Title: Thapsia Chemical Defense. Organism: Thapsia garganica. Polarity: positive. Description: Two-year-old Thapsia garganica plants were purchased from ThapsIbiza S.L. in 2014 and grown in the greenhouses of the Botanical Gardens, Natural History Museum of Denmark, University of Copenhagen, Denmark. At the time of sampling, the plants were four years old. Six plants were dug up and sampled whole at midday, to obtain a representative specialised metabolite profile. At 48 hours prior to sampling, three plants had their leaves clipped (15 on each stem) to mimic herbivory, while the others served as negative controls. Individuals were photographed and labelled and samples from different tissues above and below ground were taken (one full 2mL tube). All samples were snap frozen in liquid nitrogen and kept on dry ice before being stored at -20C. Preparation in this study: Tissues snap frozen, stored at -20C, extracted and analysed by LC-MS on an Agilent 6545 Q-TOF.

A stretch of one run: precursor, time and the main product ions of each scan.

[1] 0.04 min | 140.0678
- 62.9619; 1000

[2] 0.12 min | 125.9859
- 40.9693; 1000
- 57.1637; 197
- 57.2237; 85
- 84.9590; 944

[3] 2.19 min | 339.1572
- 57.0695; 885
- 69.0320; 393
- 79.0512; 432
- 83.0478; 979
- 83.0840; 368
- 95.0150; 442
- 95.0841; 558
- 97.9673; 1000
- 98.0294; 89
- 98.9744; 737
- 107.0141; 195
- 117.0321; 760
- 119.0147; 532
- 120.0866; 258
- 120.9946; 508
- 121.0163; 63
- 151.0064; 347
- 165.0204; 145
- 209.0604; 827

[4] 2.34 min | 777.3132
- 181.1012; 65
- 183.0797; 51
- 183.1165; 66
- 195.1168; 104
- 197.1325; 234
- 207.1153; 69
- 209.0959; 200
- 211.1119; 113
- 223.1111; 289
- 225.1275; 233
- 227.1074; 79
- 241.0840; 63
- 241.1217; 165
- 241.1578; 61
- 251.1068; 285
- 253.1223; 119
- 255.1014; 185
- 255.1376; 177
- 269.1169; 1000
- 279.0995; 67
- 283.1327; 925
- 297.1111; 180
- 301.1425; 74
- 311.1269; 221
- 315.1228; 216
- 315.1558; 57
- 329.1374; 325
- 357.1328; 199

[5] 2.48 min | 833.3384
- 55.0539; 44
- 83.0493; 374
- 131.0692; 60
- 153.0522; 1000
- 291.1228; 105
- 367.1523; 78
- 389.1205; 322
- 489.1724; 151

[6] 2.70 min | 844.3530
- 399.1777; 148
- 424.1735; 1000
- 442.1835; 404
- 443.1677; 237
- 545.1989; 45
- 800.3614; 66
- 844.3506; 561

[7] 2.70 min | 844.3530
- 307.1311; 55
- 364.1514; 93
- 399.1783; 670
- 424.1733; 1000
- 425.1770; 47
- 442.1840; 724
- 443.1691; 106

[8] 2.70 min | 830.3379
- 307.1301; 43
- 364.1517; 103
- 385.1620; 652
- 399.1768; 43
- 424.1736; 1000
- 429.1512; 109
- 442.1835; 547
- 468.1988; 70

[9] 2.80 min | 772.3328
- 283.1331; 48
- 307.1298; 46
- 341.1724; 684
- 366.1679; 722
- 384.1783; 199
- 385.1628; 1000
- 386.1654; 62
- 410.1583; 944
- 428.1676; 445
- 429.1530; 126

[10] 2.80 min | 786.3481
- 237.1273; 49
- 297.1811; 40
- 307.1286; 43
- 339.1556; 45
- 341.1720; 713
- 364.1521; 142
- 366.1680; 941
- 367.1690; 41
- 384.1779; 216
- 385.1619; 284
- 399.1775; 987
- 424.1728; 1000
- 424.2579; 41
- 425.1761; 57
- 442.1832; 567
- 443.1693; 132

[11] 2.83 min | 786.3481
- 341.1716; 68
- 366.1680; 258
- 384.1772; 51
- 385.1624; 313
- 399.1771; 65
- 424.1729; 1000
- 442.1838; 290
- 443.1680; 211
- 786.3456; 974

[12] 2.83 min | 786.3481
- 341.1721; 619
- 343.1534; 47
- 364.1516; 103
- 366.1673; 294
- 384.1773; 68
- 385.1617; 188
- 399.1773; 304
- 424.1730; 1000
- 442.1837; 592
- 443.1759; 42

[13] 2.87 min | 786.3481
- 341.1718; 58
- 385.1618; 388
- 424.1728; 1000
- 442.1832; 354
- 742.3545; 48
- 786.3447; 634

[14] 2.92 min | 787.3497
- 43.0533; 41
- 169.1004; 41
- 197.1309; 56
- 223.1128; 41
- 237.1273; 108
- 297.1432; 41
- 312.1329; 45
- 315.1608; 48
- 341.1717; 740
- 342.1765; 598
- 343.1530; 50
- 364.1524; 59
- 365.1559; 152
- 366.1710; 70
- 382.1715; 78
- 385.1620; 275
- 386.1662; 480
- 424.1116; 44
- 424.1732; 1000
- 425.1769; 990
- 442.1830; 729
- 443.1874; 738

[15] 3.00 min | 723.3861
- 197.1324; 154
- 211.1476; 85
- 223.1471; 43
- 225.1268; 371
- 231.1011; 161
- 239.1429; 1000
- 241.1582; 230
- 267.1380; 284
- 269.1537; 72
- 270.1489; 81
- 271.1697; 49
- 284.1640; 393
- 295.1323; 49
- 299.1645; 198
- 312.1587; 193
- 344.1854; 190

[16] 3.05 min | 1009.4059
- 515.1891; 1000
- 517.2049; 826
- 518.2050; 44
- 761.8059; 131
- 762.3079; 75

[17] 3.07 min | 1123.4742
- 83.0491; 224
- 181.0834; 949
- 227.0888; 40
- 291.1226; 248
- 417.1521; 311
- 469.1839; 60
- 517.2045; 1000
- 569.2367; 69
- 629.2567; 313

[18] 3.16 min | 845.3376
- 381.1673; 100
- 399.1780; 1000
- 400.1809; 41
- 443.1680; 141

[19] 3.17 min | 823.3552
- 257.1542; 128
- 265.1215; 35
- 267.1389; 48
- 269.1528; 53
- 283.1314; 59
- 285.1483; 698
- 297.1486; 121
- 299.1616; 62
- 311.1278; 217
- 315.1598; 231
- 325.1437; 68
- 331.1554; 36
- 343.1537; 349
- 357.1679; 51
- 371.1496; 601
- 375.1808; 813
- 403.1752; 588
- 529.2044; 660
- 823.3549; 1000

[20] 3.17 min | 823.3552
- 83.0488; 154
- 193.0835; 267
- 195.1161; 147
- 197.1326; 312
- 209.1329; 184
- 223.1116; 142
- 225.1272; 300
- 227.1427; 102
- 237.1276; 503
- 239.1430; 274
- 241.1215; 154
- 253.1222; 212
- 255.1385; 141
- 257.1532; 321
- 265.1224; 433
- 269.1176; 410
- 269.1527; 271
- 271.1324; 257
- 271.1679; 95
- 283.1329; 771
- 285.1486; 1000
- 297.1492; 447
- 311.1274; 494
- 315.1596; 212
- 329.1385; 122
- 343.1537; 238
- 371.1496; 198
- 429.1526; 122

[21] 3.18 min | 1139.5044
- 83.0491; 302
- 193.0832; 769
- 239.0897; 67
- 291.1223; 222
- 369.1315; 78
- 429.1513; 333
- 430.1552; 48
- 513.2450; 124
- 529.2042; 1000
- 529.2950; 55
- 530.2086; 102
- 531.2112; 41
- 573.2658; 59
- 633.2863; 142

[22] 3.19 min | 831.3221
- 367.1510; 68
- 381.1664; 79
- 385.1622; 1000
- 399.1777; 679
- 429.1518; 142
- 443.1672; 90

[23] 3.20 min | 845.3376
- 339.1559; 50
- 381.1672; 129
- 399.1779; 1000
- 443.1676; 163

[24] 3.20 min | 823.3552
- 253.1214; 45
- 257.1533; 139
- 267.1377; 68
- 269.1522; 52
- 283.1327; 115
- 285.1484; 793
- 297.1486; 184
- 299.1625; 54
- 311.1282; 249
- 315.1587; 271
- 325.1407; 45
- 343.1541; 339
- 357.1699; 68
- 371.1484; 415
- 372.1515; 42
- 375.1803; 843
- 403.1750; 774
- 421.1866; 50
- 529.2032; 365
- 823.3541; 1000

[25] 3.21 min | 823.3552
- 193.0831; 56
- 223.1102; 58
- 225.1266; 116
- 237.1266; 97
- 239.1428; 72
- 253.1214; 77
- 255.1359; 56
- 257.1533; 258
- 265.1221; 156
- 267.1371; 73
- 269.1150; 58
- 269.1525; 110
- 271.1327; 86
- 271.1693; 55
- 283.1330; 249
- 285.1487; 850
- 297.1488; 354
- 299.1634; 57
- 311.1274; 575
- 315.1583; 258
- 325.1439; 217
- 343.1540; 546
- 357.1680; 53
- 371.1487; 895
- 375.1803; 1000
- 376.1826; 57
- 403.1743; 200
- 529.2039; 404

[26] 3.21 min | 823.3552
- 83.0488; 255
- 193.0833; 463
- 195.1169; 139
- 197.1323; 333
- 209.1322; 138
- 223.1106; 162
- 225.1264; 381
- 227.1416; 91
- 237.1271; 432
- 239.1431; 391
- 253.1225; 315
- 255.1366; 155
- 257.1526; 333
- 265.1216; 295
- 267.1369; 103
- 269.1167; 568
- 269.1526; 374
- 271.1323; 322
- 271.1675; 166
- 283.1326; 907
- 285.1485; 1000
- 286.1508; 91
- 297.1490; 357
- 311.1285; 721
- 315.1584; 246
- 325.1427; 101
- 343.1547; 341
- 371.1508; 120

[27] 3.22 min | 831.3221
- 367.1517; 80
- 381.1671; 89
- 385.1624; 1000
- 399.1779; 669
- 429.1526; 152
- 443.1676; 97

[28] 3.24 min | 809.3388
- 183.1161; 92
- 195.1163; 91
- 197.1310; 179
- 209.0964; 139
- 223.1115; 257
- 225.1264; 129
- 237.1278; 217
- 239.1427; 99
- 241.1208; 223
- 253.1220; 106
- 255.1017; 84
- 255.1373; 164
- 257.1539; 131
- 265.1225; 126
- 269.1165; 488
- 269.1502; 97
- 271.1687; 64
- 283.1318; 1000
- 285.1472; 360
- 287.1255; 71
- 297.1126; 76
- 297.1475; 117
- 301.1414; 82
- 311.1271; 384
- 315.1578; 94
- 329.1376; 113
- 343.1527; 118
- 357.1321; 195

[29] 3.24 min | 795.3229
- 283.1325; 452
- 285.1479; 86
- 301.1427; 288
- 311.1278; 124
- 315.1580; 184
- 317.1744; 52
- 329.1376; 129
- 343.1532; 56
- 357.1327; 1000
- 358.1352; 48
- 361.1642; 318
- 389.1591; 678
- 407.1693; 56
- 795.3206; 216

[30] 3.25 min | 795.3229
- 197.1322; 153
- 209.0968; 172
- 223.1109; 136
- 225.1251; 90
- 241.0842; 60
- 241.1219; 302
- 241.1562; 44
- 251.1045; 64
- 253.1213; 112
- 255.1004; 116
- 255.1371; 258
- 257.1533; 49
- 269.1168; 486
- 283.1324; 1000
- 284.1352; 50
- 285.1475; 264
- 311.1276; 126
- 315.1219; 196
- 315.1579; 150
- 329.1366; 180
- 357.1324; 325

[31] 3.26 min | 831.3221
- 367.1512; 44
- 381.1670; 141
- 385.1615; 234
- 399.1764; 210
- 429.1521; 1000
- 430.1566; 47
- 443.1676; 596
- 529.2045; 61
- 787.3291; 51
- 831.3190; 641

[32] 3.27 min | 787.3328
- 341.1723; 170
- 381.1671; 120
- 385.1619; 1000
- 399.1777; 231
- 443.1673; 590
- 787.3293; 449

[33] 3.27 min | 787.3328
- 297.1827; 45
- 339.1566; 45
- 341.1720; 867
- 381.1668; 90
- 385.1620; 178
- 399.1775; 1000
- 443.1677; 119

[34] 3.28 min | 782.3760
- 195.1161; 60
- 197.1317; 433
- 199.1466; 53
- 209.1319; 55
- 211.1478; 757
- 225.1263; 116
- 237.1265; 112
- 239.1427; 484
- 243.1369; 76
- 253.1223; 118
- 257.1532; 144
- 265.1218; 164
- 267.1367; 102
- 269.1165; 163
- 269.1519; 58
- 271.1336; 90
- 271.1688; 1000
- 272.1717; 47
- 283.1319; 299
- 285.1477; 413
- 297.1476; 74
- 299.1632; 61
- 311.1266; 260
- 313.1422; 172
- 317.1748; 93
- 325.1431; 63
- 343.1536; 135
- 371.1487; 128

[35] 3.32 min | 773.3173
- 341.1728; 482
- 367.1516; 69
- 385.1623; 1000
- 429.1520; 117

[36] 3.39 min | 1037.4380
- 55.0536; 45
- 83.0489; 495
- 193.0830; 1000
- 195.0994; 761
- 239.0892; 50
- 241.1048; 42
- 291.1228; 442
- 429.1520; 267
- 431.1686; 285
- 529.2054; 584
- 531.2212; 517

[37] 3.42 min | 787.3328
- 297.1825; 56
- 339.1572; 40
- 341.1732; 1000
- 381.1680; 102
- 385.1627; 391
- 399.1789; 905
- 443.1688; 103

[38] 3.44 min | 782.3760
- 211.1483; 57
- 239.1427; 145
- 257.1533; 60
- 267.1375; 101
- 271.1327; 48
- 271.1691; 1000
- 283.1317; 102
- 285.1483; 422
- 297.1483; 66
- 299.1640; 122
- 311.1267; 125
- 313.1435; 773
- 314.1479; 42
- 315.1592; 147
- 317.1748; 148
- 325.1432; 57
- 327.1583; 102
- 343.1535; 142
- 345.1703; 205
- 371.1483; 387
- 375.1801; 382
- 403.1744; 100
- 765.3473; 102

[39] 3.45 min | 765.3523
- 183.1161; 66
- 195.1165; 84
- 197.1324; 412
- 209.1319; 110
- 211.1477; 902
- 223.1114; 80
- 225.1270; 228
- 227.1422; 60
- 237.1271; 210
- 239.1430; 1000
- 253.1221; 115
- 255.1371; 81
- 257.1534; 174
- 265.1221; 183
- 267.1376; 181
- 269.1172; 179
- 269.1526; 128
- 271.1325; 365
- 271.1686; 948
- 283.1329; 396
- 285.1479; 854
- 297.1482; 145
- 311.1270; 220
- 313.1434; 443
- 315.1582; 55
- 329.1373; 48
- 343.1534; 136
- 371.1477; 70

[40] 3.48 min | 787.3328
- 341.1721; 126
- 381.1667; 113
- 385.1622; 1000
- 399.1777; 181
- 443.1684; 310
- 743.3383; 44
- 787.3299; 654

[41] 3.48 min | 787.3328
- 297.1821; 60
- 341.1726; 1000
- 381.1669; 93
- 385.1631; 376
- 399.1781; 918
- 400.1809; 41
- 443.1672; 112

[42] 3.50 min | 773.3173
- 341.1721; 651
- 367.1510; 60
- 385.1621; 1000
- 386.1653; 41
- 429.1520; 106

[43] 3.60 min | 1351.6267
- 341.1721; 204
- 385.1619; 1000
- 685.3339; 63
- 729.3236; 863
- 730.3281; 53

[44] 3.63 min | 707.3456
- 211.1477; 48
- 239.1431; 43
- 271.1694; 1000
- 272.1742; 43
- 299.1629; 68
- 313.1426; 204
- 317.1743; 357
- 345.1698; 452
- 707.3425; 315

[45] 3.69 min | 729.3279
- 341.1725; 286
- 385.1640; 1000
- 386.1663; 48
- 729.3269; 870

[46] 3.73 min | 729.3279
- 341.1724; 293
- 385.1638; 1000
- 386.1663; 43
- 729.3268; 885

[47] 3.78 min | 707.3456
- 197.1315; 44
- 211.1478; 153
- 239.1431; 184
- 257.1518; 59
- 271.1690; 1000
- 285.1476; 166
- 299.1645; 127
- 313.1432; 655
- 317.1745; 134
- 327.1591; 113
- 345.1694; 108
- 365.2293; 41

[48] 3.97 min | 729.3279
- 341.1721; 244
- 385.1628; 1000
- 386.1633; 40
- 729.3245; 593

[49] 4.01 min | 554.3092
- 145.0257; 169
- 180.0608; 40
- 203.0308; 60
- 204.0390; 531
- 210.1452; 116
- 230.0180; 46
- 273.0590; 55
- 274.0679; 422
- 290.0631; 385
- 346.0890; 226
- 347.0948; 46
- 358.1622; 1000
- 359.1657; 56
- 360.1070; 50
- 388.1363; 70
- 417.1751; 281
- 418.1803; 41

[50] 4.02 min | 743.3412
- 297.1819; 93
- 341.1724; 1000
- 342.1737; 47
- 381.1669; 181
- 385.1629; 294
- 399.1778; 125

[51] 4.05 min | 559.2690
- 55.0528; 77
- 83.0488; 348
- 111.0410; 646
- 157.1010; 82
- 179.0831; 506
- 223.1297; 1000
- 249.0882; 109
- 249.1069; 40
- 267.0966; 76
- 267.1348; 152
- 269.1370; 52
- 291.1227; 498
- 313.1057; 47
- 327.1559; 612
- 355.1503; 400
- 415.1721; 248
- 459.1985; 496
